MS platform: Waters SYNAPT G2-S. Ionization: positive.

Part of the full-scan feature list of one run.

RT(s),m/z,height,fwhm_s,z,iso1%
842,807.1065,2.3e3,43,-,-
847,283.2625,9.6e3,21,-,-
847,520.3740,7.2e3,21,-,-
847,667.2802,6.6e3,43,-,-
847,818.5707,4.7e3,111,1,53
847,718.5348,3.5e3,35,-,-
847,601.2743,3.5e3,25,-,-
851,704.4827,1.0e4,18,1,63
851,684.1991,7.2e3,30,1,65
851,802.5886,6.9e3,23,-,-
851,463.2199,5.0e3,42,-,-
851,485.2016,3.7e3,39,-,-
851,724.6031,3.1e3,81,-,-
851,714.5026,2.3e3,18,-,-
851,697.2114,2.1e3,25,-,-
856,826.4739,9.5e3,21,1,36
856,773.5056,9.4e3,21,-,-
856,796.5282,8.7e3,25,-,-
856,728.5177,8.5e3,46,1,51
856,575.3842,7.8e3,18,-,-
856,548.3500,6.7e3,18,-,-
856,343.1304,6.6e3,12,-,-
856,832.5012,6.6e3,46,-,-
856,501.2928,6.6e3,34,-,-
856,825.5558,6.1e3,30,-,-
856,317.0619,6.0e3,46,-,-
856,832.5224,5.2e3,56,-,-
856,741.4416,4.8e3,30,-,-
856,335.0723,4.2e3,42,-,-
856,701.4529,4.0e3,26,-,-
856,749.5251,3.9e3,39,-,-
856,703.5415,3.9e3,21,-,-
856,480.2752,1.8e3,56,-,-
859,836.5362,9.9e3,43,1,56
859,796.5432,8.6e3,77,-,-
859,800.5726,7.7e3,42,1,44
859,783.4319,7.4e3,39,1,48
859,643.4664,6.2e3,18,-,-
859,551.5006,5.8e3,39,-,-
859,441.2381,5.2e3,42,-,-
